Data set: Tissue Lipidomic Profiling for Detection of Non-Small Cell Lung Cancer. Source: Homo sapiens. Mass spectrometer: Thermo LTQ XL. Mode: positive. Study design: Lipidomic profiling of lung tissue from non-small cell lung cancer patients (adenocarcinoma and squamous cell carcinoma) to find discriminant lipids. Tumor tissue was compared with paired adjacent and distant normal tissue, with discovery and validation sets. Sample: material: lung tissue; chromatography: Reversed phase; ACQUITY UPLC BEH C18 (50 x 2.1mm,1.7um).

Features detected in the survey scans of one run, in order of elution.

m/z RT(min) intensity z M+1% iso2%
130.1587 3.67 4.1e6 - - -
280.2625 3.69 2.8e6 - - -
102.1278 3.73 2.4e6 - - -
311.2568 3.75 3.8e6 - - -
776.5750 3.77 4.8e6 - - -
536.5018 3.77 2.6e6 - - -
256.2621 3.79 2.9e6 - - -
448.3885 3.89 3.5e6 - - -
726.5014 3.91 4.2e6 - - -
130.1584 3.96 3.2e6 - - -
826.5893 3.98 3.6e6 - - -
431.3496 3.98 3.0e6 - - -
634.4759 4.02 3.4e6 - - -
340.3554 4.02 3.2e6 - - -
798.5581 4.04 3.8e6 - - -
753.4991 4.10 3.0e6 - - -
712.5219 4.12 4.4e6 - - -
283.2809 4.12 2.4e6 - - -
363.2872 4.18 3.1e6 - - -
703.5050 4.24 4.4e6 - - -
385.3486 4.24 4.2e6 - - -
814.5510 4.24 4.2e6 - - -
650.5306 4.24 3.5e6 - - -
280.2610 4.24 3.1e6 - - -
802.5884 4.28 2.2e6 - - -
516.4213 4.34 3.0e6 - - -
737.5721 4.36 3.6e6 - - -
284.2916 4.38 2.5e6 - - -
597.4823 4.40 3.8e6 - - -
786.5191 4.42 2.7e6 - - -
767.5329 4.43 2.4e6 - - -
812.5361 4.46 5.1e6 - - -
815.5530 4.47 4.1e6 - - -
840.5641 4.51 3.3e6 - - -
771.5072 4.55 4.8e6 - - -
762.5204 4.57 4.4e6 - - -
738.4974 4.59 3.7e6 - - -
124.9983 4.59 2.9e6 - - -
624.4991 4.65 5.1e6 - - -
716.5129 4.67 4.6e6 - - -
901.5512 4.67 3.2e6 - - -
700.5632 4.71 5.0e6 - - -
539.5158 4.71 3.1e6 - - -
698.4901 4.75 4.5e6 - - -
774.5563 4.75 4.0e6 1 78 -
808.5033 4.75 4.0e6 - - -
626.5274 4.79 3.8e6 - - -
851.2416 4.81 4.9e6 - - -
712.4784 4.92 4.8e6 - - -
736.5701 4.94 5.1e6 - - -
838.5438 4.94 4.8e6 - - -
707.5181 4.94 4.3e6 - - -
734.5564 4.94 3.1e6 - - -
195.1316 4.94 2.9e6 - - -
845.5151 4.96 3.8e6 - - -
823.5298 4.96 3.5e6 - - -
737.5723 4.98 4.9e6 - - -
885.5347 5.02 4.6e6 - - -
185.0730 5.02 4.5e6 - - -
185.0538 5.05 4.8e6 - - -
886.5376 5.05 4.4e6 - - -
811.5909 5.11 4.0e6 - - -
720.5350 5.13 4.5e6 - - -
664.5172 5.13 3.9e6 - - -
716.5681 5.13 3.5e6 - - -
714.4980 5.25 3.7e6 - - -
805.5432 5.25 3.5e6 - - -
816.5797 5.27 3.7e6 - - -
785.5060 5.27 3.0e6 - - -
778.5252 5.29 4.8e6 - - -
103.1107 5.31 4.0e6 - - -
741.5509 5.31 3.8e6 - - -
339.3406 5.31 3.4e6 - - -
835.5206 5.31 2.9e6 - - -
853.5526 5.31 2.9e6 - - -
861.5369 5.32 4.5e6 - - -
130.1573 5.36 3.7e6 - - -
772.5166 5.42 4.3e6 - - -
749.5212 5.54 5.0e6 - - -
760.1902 5.56 4.8e6 1 51 -
774.5248 5.58 4.4e6 - - -
716.5483 5.58 4.3e6 - - -
879.5671 5.58 4.1e6 - - -
835.5851 5.60 4.5e6 - - -
811.5198 5.62 3.8e6 - - -
742.5636 5.64 3.9e6 - - -
175.8884 5.69 3.5e6 - - -
159.0391 5.77 4.7e6 - - -
520.5010 5.83 4.6e6 - - -
863.6142 5.87 4.0e6 - - -
518.4853 5.91 4.8e6 - - -
185.0544 6.00 3.3e6 - - -
102.0901 6.02 3.9e6 - - -
742.5624 6.06 4.2e6 - - -
189.6366 6.18 4.5e6 - - -
159.0393 6.25 3.2e6 - - -
724.5141 6.35 4.6e6 - - -
854.5621 6.35 3.9e6 - - -
520.5012 6.39 3.4e6 - - -
103.1107 6.39 3.2e6 - - -
552.4989 6.41 3.3e6 - - -
100.5064 6.43 2.1e6 - - -
690.4974 6.47 4.4e6 - - -
708.5890 6.52 2.6e6 - - -
806.5573 6.56 3.3e6 - - -
102.0902 6.74 5.1e6 - - -
864.5544 6.89 3.6e6 - - -
103.1106 6.91 2.5e6 - - -
185.0546 6.99 3.1e6 - - -
814.5399 7.06 4.9e6 - - -
338.3367 7.06 4.3e6 - - -
720.5700 7.08 4.0e6 - - -
341.3004 7.08 2.9e6 - - -
836.5307 7.10 4.0e6 - - -
773.6048 7.22 3.3e6 - - -
103.1104 7.29 3.2e6 - - -
768.5417 7.33 4.2e6 - - -
502.2852 7.35 3.3e6 - - -
862.6190 7.37 4.0e6 - - -
782.5898 7.39 3.4e6 - - -
906.5901 7.58 4.6e6 - - -
183.6366 7.58 3.4e6 - - -
764.5851 7.64 4.3e6 - - -
185.0544 7.68 3.5e6 - - -
190.1404 7.77 3.3e6 - - -
778.5583 7.87 2.8e6 - - -
838.6100 7.91 3.4e6 - - -
282.2744 7.93 3.1e6 - - -
745.5819 7.93 2.7e6 - - -
782.5917 7.96 4.0e6 - - -
102.0901 7.98 3.3e6 - - -
797.6112 8.00 5.1e6 - - -
627.5250 8.02 3.5e6 - - -
103.1104 8.08 3.1e6 - - -
716.5113 8.08 2.6e6 - - -
196.6439 8.12 3.0e6 - - -
728.5429 8.21 5.0e6 - - -
743.5318 8.23 2.8e6 - - -
769.5805 8.25 4.2e6 - - -
865.5667 8.29 4.9e6 - - -
742.5267 8.29 4.4e6 - - -
783.5615 8.33 3.9e6 - - -
758.6149 8.33 3.4e6 - - -
776.5971 8.33 3.0e6 - - -
764.5474 8.37 4.7e6 - - -
782.5919 8.37 3.9e6 - - -
812.5328 8.37 3.2e6 - - -
808.5722 8.39 4.4e6 - - -
603.5254 8.41 3.3e6 - - -
704.5679 8.48 4.4e6 - - -
577.5108 8.48 3.5e6 - - -
740.5392 8.50 4.0e6 - - -
521.5047 8.56 3.4e6 - - -
103.1105 8.62 3.3e6 - - -
778.5577 8.62 3.0e6 - - -
746.6166 8.71 5.0e6 - - -
282.2750 8.71 2.3e6 - - -
159.0394 8.85 2.2e6 - - -
824.6037 8.92 4.2e6 - - -
798.6465 8.94 4.4e6 - - -
771.6277 8.98 3.3e6 - - -
124.9981 9.04 3.9e6 - - -
634.5314 9.08 3.5e6 - - -
747.5511 9.19 3.0e6 - - -
727.5349 9.21 3.4e6 - - -
102.0902 9.23 5.0e6 - - -
751.5357 9.23 4.8e6 - - -
700.5173 9.23 4.3e6 - - -
739.5352 9.23 2.9e6 - - -
282.2752 9.27 4.2e6 - - -
788.5328 9.29 3.8e6 - - -
775.6232 9.29 3.2e6 - - -
842.5764 9.31 4.1e6 - - -
783.5609 9.33 5.0e6 - - -
756.5701 9.37 4.3e6 - - -
797.6449 9.39 3.1e6 - - -
808.5722 9.40 4.1e6 - - -
864.6342 9.40 4.0e6 - - -
520.5019 9.40 3.5e6 - - -
384.3420 9.52 2.4e6 - - -
769.5803 9.54 3.1e6 - - -
538.5118 9.54 2.9e6 - - -
732.6018 9.56 4.2e6 - - -
750.5815 9.56 3.4e6 - - -
847.6782 9.56 3.3e6 - - -
760.6098 9.56 2.9e6 - - -
339.2849 9.56 2.0e6 - - -
758.5923 9.58 4.2e6 - - -
827.6528 9.58 3.3e6 - - -
502.2862 9.65 3.9e6 - - -
520.5022 9.67 3.6e6 - - -
480.3019 9.69 3.5e6 - - -
561.5170 9.69 2.9e6 - - -
864.6365 9.75 2.9e6 - - -
550.5392 9.87 3.2e6 - - -
781.5821 9.90 4.4e6 - - -
705.5490 9.92 5.1e6 - - -
185.0738 9.92 3.6e6 - - -
103.1107 9.94 4.2e6 - - -
102.0903 9.96 4.5e6 - - -
788.5308 10.04 4.5e6 - - -
592.5590 10.04 3.5e6 - - -
762.6319 10.14 3.1e6 - - -
124.9982 10.19 4.2e6 - - -
756.5721 10.19 2.7e6 - - -
767.5675 10.23 4.2e6 - - -
776.5703 10.27 4.7e6 - - -
798.5816 10.27 4.4e6 - - -
792.6182 10.27 3.2e6 - - -
718.5287 10.29 3.4e6 - - -
159.0397 10.29 2.9e6 - - -
770.5926 10.41 3.2e6 - - -
799.6294 10.42 5.2e6 - - -
823.6300 10.42 3.2e6 - - -
748.6043 10.52 4.3e6 - - -
703.5656 10.56 3.9e6 - - -
565.5598 10.60 4.3e6 - - -
794.5940 10.60 4.1e6 - - -
751.5371 10.62 2.3e6 - - -
768.5781 10.64 4.7e6 - - -
788.5324 10.66 3.9e6 - - -
745.5822 10.68 4.4e6 - - -
797.6126 10.72 4.8e6 - - -
785.5828 10.72 2.9e6 - - -
775.5933 10.72 2.8e6 - - -
703.5656 10.73 3.7e6 - - -
686.5629 10.73 3.6e6 - - -
822.5897 10.73 3.5e6 - - -
738.6151 10.73 3.3e6 - - -
770.5927 10.77 4.6e6 - - -
282.2758 10.77 3.1e6 - - -
847.6788 10.79 2.8e6 - - -
626.5794 10.79 2.8e6 - - -
520.5034 10.83 3.3e6 - - -
790.6461 10.85 3.3e6 - - -
739.6188 10.85 2.9e6 - - -
782.6407 10.95 4.3e6 - - -
103.1110 10.99 4.6e6 - - -
866.6516 10.99 3.3e6 - - -
732.5445 11.01 3.1e6 - - -
794.5947 11.05 4.9e6 - - -
124.9984 11.08 3.2e6 - - -
848.6417 11.10 5.2e6 - - -
756.5772 11.12 4.1e6 - - -
520.5037 11.14 2.9e6 - - -
822.6269 11.18 4.7e6 - - -
750.5337 11.20 3.9e6 - - -
580.5600 11.22 2.8e6 - - -
874.6563 11.24 3.5e6 - - -
813.6108 11.24 3.3e6 - - -
798.5906 11.30 4.0e6 - - -
788.6631 11.30 3.5e6 - - -
820.5865 11.32 3.2e6 - - -
566.5445 11.34 3.8e6 - - -
870.6116 11.34 2.8e6 - - -
841.6402 11.38 4.5e6 - - -
838.6196 11.38 3.3e6 - - -
783.5936 11.39 3.9e6 - - -
802.6646 11.41 3.7e6 - - -
770.5574 11.43 3.6e6 - - -
867.6564 11.45 5.1e6 - - -
773.6149 11.47 4.3e6 - - -
874.6583 11.47 4.2e6 - - -
759.5642 11.59 4.0e6 - - -
806.5962 11.59 4.0e6 - - -
282.2755 11.63 3.5e6 - - -
770.5946 11.65 3.2e6 - - -
751.6214 11.67 3.6e6 - - -
791.6159 11.71 4.9e6 - - -
646.5413 11.75 4.3e6 - - -
683.4932 11.75 2.9e6 - - -
716.5515 11.77 3.7e6 - - -
617.5049 11.79 4.6e6 - - -
813.6112 11.81 3.5e6 - - -
784.5743 11.81 3.3e6 - - -
804.6583 11.89 4.0e6 - - -
794.5963 11.91 4.4e6 - - -
769.5484 11.93 4.2e6 - - -
282.2757 11.95 2.6e6 - - -
721.5855 11.97 3.1e6 - - -
815.6264 11.99 5.1e6 - - -
725.5235 11.99 3.2e6 - - -
339.2855 12.01 4.2e6 - - -
745.5492 12.03 3.4e6 - - -
734.5947 12.03 3.2e6 - - -
520.5033 12.07 3.3e6 - - -
778.5650 12.11 4.4e6 - - -
796.6574 12.13 3.5e6 - - -
339.3415 12.15 4.6e6 - - -
802.6219 12.15 3.4e6 - - -
796.6126 12.18 4.1e6 - - -
798.5921 12.24 3.7e6 - - -
643.5215 12.26 4.3e6 - - -
815.6260 12.28 3.6e6 - - -
480.3041 12.32 2.2e6 - - -
832.6110 12.38 3.8e6 1 74 -
836.6587 12.48 4.8e6 - - -
282.2758 12.48 3.7e6 - - -
203.4156 12.66 4.0e6 - - -
185.0550 12.71 3.8e6 - - -
973.7238 12.77 5.0e6 - - -
791.6692 12.83 4.0e6 - - -
757.5842 12.89 4.0e6 - - -
733.5829 12.91 4.8e6 - - -
817.6397 13.04 4.9e6 - - -
946.7061 13.08 4.2e6 - - -
746.5934 13.08 3.1e6 - - -
733.5838 13.08 2.8e6 - - -
384.3425 13.24 4.2e6 - - -
664.5780 13.25 4.1e6 - - -
868.6668 13.29 4.6e6 - - -
826.6575 13.29 4.6e6 - - -
842.6515 13.29 3.8e6 - - -
781.5826 13.29 3.2e6 - - -
744.5443 13.37 2.7e6 - - -
824.6043 13.41 4.3e6 - - -
622.6043 13.43 3.8e6 - - -
691.5963 13.43 3.5e6 - - -
818.5803 13.43 3.1e6 - - -
749.6139 13.43 2.8e6 - - -
185.0741 13.43 2.5e6 - - -
812.6041 13.45 4.0e6 - - -
690.5937 13.45 3.7e6 - - -
662.5630 13.47 4.8e6 - - -
800.6410 13.47 4.4e6 - - -
774.6244 13.49 3.4e6 - - -
809.6133 13.50 4.5e6 - - -
781.5820 13.50 3.5e6 - - -
826.6194 13.50 2.6e6 - - -
768.5428 13.54 4.1e6 - - -
663.4455 13.58 2.8e6 - - -
621.5936 13.60 2.5e6 - - -
753.5521 13.62 4.1e6 - - -
576.5643 13.62 2.0e6 - - -
844.5943 13.64 3.9e6 - - -
881.7016 13.64 3.5e6 - - -
815.6297 13.64 2.0e6 - - -
339.3410 13.66 2.7e6 - - -
818.5807 13.68 3.9e6 - - -
341.3007 13.68 3.8e6 - - -
122.1242 13.68 3.4e6 - - -
633.6293 13.70 4.5e6 - - -
702.5337 13.72 4.8e6 - - -
264.2643 13.77 4.3e6 - - -
159.0393 13.77 3.7e6 - - -
185.0544 13.79 5.1e6 - - -
203.9186 13.79 3.9e6 - - -
204.1695 13.85 2.0e6 - - -
975.7391 13.87 4.3e6 - - -
185.0735 13.93 2.8e6 - - -
747.5629 13.95 3.5e6 - - -
633.6269 13.95 3.5e6 - - -
907.7228 14.00 4.6e6 - - -
847.6142 14.04 4.0e6 - - -
832.6917 14.04 3.0e6 - - -
646.6054 14.06 4.1e6 - - -
839.6842 14.10 3.1e6 - - -
670.6029 14.12 4.2e6 - - -
730.5643 14.16 3.1e6 - - -
826.7030 14.18 4.9e6 - - -
787.6297 14.18 3.0e6 - - -
883.7225 14.24 4.1e6 - - -
614.6164 14.35 4.1e6 - - -
369.3489 14.51 2.5e6 - - -
837.6758 14.56 3.3e6 - - -
893.7350 14.58 3.0e6 - - -
603.5303 14.62 4.1e6 - - -
578.5187 14.64 5.1e6 - - -
874.7187 14.64 4.9e6 1 57 -
339.2872 14.64 4.5e6 - - -
172.1317 14.64 2.8e6 - - -
385.3472 14.66 3.4e6 - - -
102.1273 14.66 3.0e6 - - -
666.6713 14.68 2.6e6 - - -
663.4481 14.70 3.6e6 - - -
605.5457 14.72 4.6e6 - - -
274.2719 14.76 3.4e6 - - -
846.6149 14.78 2.7e6 - - -
923.7401 14.82 4.4e6 - - -
467.3114 14.84 4.1e6 - - -
237.1101 14.86 2.9e6 - - -
535.3730 14.88 3.4e6 - - -
337.2709 15.00 2.8e6 - - -
766.6847 15.02 4.3e6 - - -
626.5166 15.16 3.0e6 - - -
102.3052 15.19 3.0e6 - - -
998.8060 15.21 5.2e6 1 91 -
184.0713 15.21 2.3e6 - - -
858.7458 15.25 3.8e6 - - -
102.6404 15.31 3.9e6 - - -
851.7009 15.41 3.9e6 - - -
911.7782 15.41 3.2e6 - - -
690.6107 15.43 3.7e6 - - -
849.7545 15.47 4.7e6 - - -
102.5292 15.47 2.8e6 - - -
1000.8201 15.49 4.4e6 - - -
630.6122 15.49 2.4e6 - - -
787.6595 15.53 3.7e6 - - -
913.7938 15.58 3.4e6 - - -
102.8645 15.62 3.9e6 - - -
